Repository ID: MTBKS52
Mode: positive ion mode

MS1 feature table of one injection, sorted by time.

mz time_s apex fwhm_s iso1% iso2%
141.958 602 5.9e1 9 - -
236.944 602 9.6e0 5 - -
241.876 603 2.4e1 5 - -
101.069 603 1.1e1 8 - -
102.011 603 9.1e0 2 - -
140.993 604 1.9e1 8 - -
100.507 604 3.6e1 25 - -
111.983 604 2.6e1 3 - -
446.241 605 2.2e1 7 - -
243.894 605 9.4e0 6 - -
137.972 605 9.1e0 5 - -
140.963 606 8.1e0 3 - -
143.959 606 3.0e1 17 - -
112.515 607 1.6e1 6 - -
157.998 607 1.4e1 6 - -
101.073 607 1.1e1 6 - -
169.979 608 1.7e1 2 - -
130.964 608 4.6e1 6 - -
101.061 608 8.4e0 4 - -
111.985 609 2.0e1 4 - -
139.986 610 3.3e1 4 - -
144.984 611 9.4e0 4 - -
318.295 612 8.9e0 4 - -
110.015 612 3.1e1 9 - -
446.245 612 2.0e1 5 - -
169.974 612 1.7e1 10 - -
114.972 613 1.3e1 5 - -
141.958 614 6.2e1 9 - -
112.961 614 1.6e1 8 - -
115.964 614 2.8e1 18 - -
182.974 614 2.2e1 5 - -
258.892 614 1.6e1 7 - -
130.966 615 4.7e1 8 - -
199.984 615 1.0e1 6 - -
159.965 616 1.6e1 5 - -
165.986 616 1.5e1 4 - -
337.241 616 1.4e1 8 - -
130.962 617 4.4e1 6 - -
140.993 617 2.2e1 6 - -
243.877 617 1.5e1 3 - -
117.935 618 1.5e1 4 - -
138.976 618 8.1e0 5 - -
186.954 619 5.1e1 12 - -
100.009 619 1.2e1 10 - -
113.014 620 1.8e1 17 - -
100.013 620 9.8e0 6 - -
157.081 621 1.6e1 6 - -
171.989 621 1.2e1 6 - -
130.966 621 3.8e1 3 - -
241.886 621 3.2e1 9 - -
303.891 623 9.3e0 6 - -
258.885 623 1.6e1 4 - -
476.271 624 3.1e1 4 - -
112.516 625 1.5e1 10 - -
139.987 625 3.6e1 12 - -
159.960 626 1.3e1 7 - -
381.257 626 1.1e1 3 - -
184.982 626 2.1e1 5 - -
100.007 627 1.2e1 5 - -
128.952 628 4.9e1 9 - -
130.966 628 4.0e1 13 - -
169.977 628 1.6e1 4 - -
367.131 628 1.1e1 5 - -
126.960 628 8.1e0 6 - -
114.069 628 1.0e1 4 - -
143.960 629 2.3e1 3 - -
113.010 629 1.6e1 6 - -
261.209 629 1.5e1 4 - -
125.970 629 1.1e1 4 - -
186.960 630 5.9e1 3 - -
139.982 630 2.8e1 5 - -
139.986 631 3.3e1 4 - -
140.994 631 1.5e1 4 - -
130.008 631 8.1e0 6 - -
733.288 631 1.3e1 4 - -
171.992 631 1.3e1 3 - -
694.395 632 5.3e1 8 - -
111.981 633 2.8e1 14 - -
157.078 633 1.4e1 5 - -
241.882 633 3.0e1 18 - -
261.221 633 2.5e1 4 - -
112.961 633 2.0e1 3 - -
102.030 633 9.1e0 2 - -
111.517 634 2.1e1 5 - -
497.300 634 1.2e1 3 - -
367.151 635 2.8e1 6 - -
111.519 635 2.4e1 18 - -
128.949 636 4.5e1 9 - -
124.956 636 8.1e0 5 - -
153.984 636 8.1e0 4 - -
730.280 637 6.1e1 18 - -
141.958 637 5.7e1 13 - -
101.067 638 9.1e0 8 - -
368.134 638 1.5e1 4 - -
412.208 638 1.0e1 4 - -
157.999 639 1.4e1 4 - -
477.277 639 4.6e1 12 - -
126.964 640 1.4e1 5 - -
142.970 640 1.0e1 8 - -
700.354 642 4.6e1 17 - -
367.643 642 1.0e1 6 - -
130.967 643 3.2e1 4 - -
112.958 643 1.7e1 7 - -
492.260 643 2.0e1 6 - -
335.254 643 1.6e1 5 - -
143.955 644 2.8e1 9 - -
111.983 644 2.7e1 5 - -
101.070 644 1.1e1 2 - -
186.954 646 4.5e1 3 - -
169.974 646 1.5e1 7 - -
157.994 646 1.2e1 5 - -
184.983 646 3.4e1 9 - -
115.964 646 3.2e1 15 - -
159.965 647 1.5e1 8 - -
412.205 647 1.1e1 6 - -
241.882 648 3.0e1 3 - -
112.517 648 1.7e1 12 - -
521.288 648 1.5e1 5 - -
139.987 648 4.5e1 25 - -
111.518 649 2.7e1 9 - -
492.265 649 2.4e1 5 - -
143.959 650 2.9e1 7 - -
111.981 651 2.1e1 5 - -
617.240 651 1.3e1 5 - -
130.964 651 3.9e1 14 - -
452.233 651 1.3e1 7 - -
100.008 652 1.2e1 7 - -
112.954 652 1.5e1 6 - -
143.963 654 2.5e1 5 - -
140.993 654 2.4e1 4 - -
128.949 654 4.0e1 4 - -
165.991 654 1.4e1 3 - -
577.274 655 2.4e1 3 - -
111.983 655 1.6e1 4 - -
100.011 657 1.3e1 3 - -
112.959 657 1.6e1 7 - -
112.513 657 1.6e1 4 - -
577.265 658 2.7e1 4 - -
117.960 658 1.5e1 8 - -
113.017 658 1.9e1 4 - -
153.978 658 9.1e0 7 - -
101.506 658 9.1e0 6 - -
111.520 659 2.1e1 3 - -
138.974 659 8.1e0 7 - -
141.960 660 6.4e1 10 - -
110.017 660 4.1e1 55 - -
130.967 660 3.2e1 19 - -
172.974 660 9.1e0 7 - -
112.516 661 1.8e1 6 - -
101.074 661 1.2e1 4 - -
186.956 662 5.6e1 7 - -
111.980 662 1.8e1 7 - -
169.981 662 1.6e1 5 - -
154.988 664 1.7e1 4 - -
157.083 665 1.8e1 8 - -
487.243 665 1.3e1 3 - -
101.503 665 1.0e1 3 - -
617.258 665 9.1e0 4 - -
137.972 665 1.0e1 3 - -
333.242 666 4.7e1 13 - -
241.885 666 3.2e1 8 - -
577.274 666 2.2e1 3 - -
278.218 666 2.1e1 4 - -
112.961 666 1.4e1 4 - -
100.009 667 1.3e1 4 - -
113.013 668 1.6e1 10 - -
169.973 668 1.0e1 4 - -
223.985 668 1.0e1 4 - -
111.518 669 2.5e1 14 - -
527.236 669 1.6e1 12 - -
241.882 669 2.9e1 3 - -
128.951 670 4.2e1 31 - -
140.989 670 1.8e1 4 - -
291.195 671 2.6e1 6 - -
112.962 672 1.3e1 4 - -
101.067 672 1.1e1 5 - -
115.964 673 3.1e1 16 - -
505.259 673 1.8e1 3 - -
452.237 673 1.0e1 4 - -
1360.385 673 8.1e0 4 - -
140.995 674 2.0e1 12 - -
165.981 674 1.4e1 5 - -
1014.763 674 1.2e1 5 - -
113.016 675 2.1e1 10 - -
144.985 675 1.2e1 4 - -
243.888 676 1.6e1 4 - -
169.982 676 1.5e1 5 - -
241.881 676 2.7e1 9 - -
291.186 676 1.3e1 5 - -
101.508 676 1.0e1 7 - -
186.956 677 5.5e1 2 - -
1353.057 677 1.3e1 4 - -
1014.551 677 8.5e0 5 - -
139.989 678 3.9e1 9 - -
522.284 678 3.5e1 3 - -
130.967 678 3.0e1 3 - -
141.959 679 5.9e1 10 - -
143.959 679 3.3e1 27 - -
138.981 679 1.1e1 5 - -
333.237 679 3.9e1 4 - -
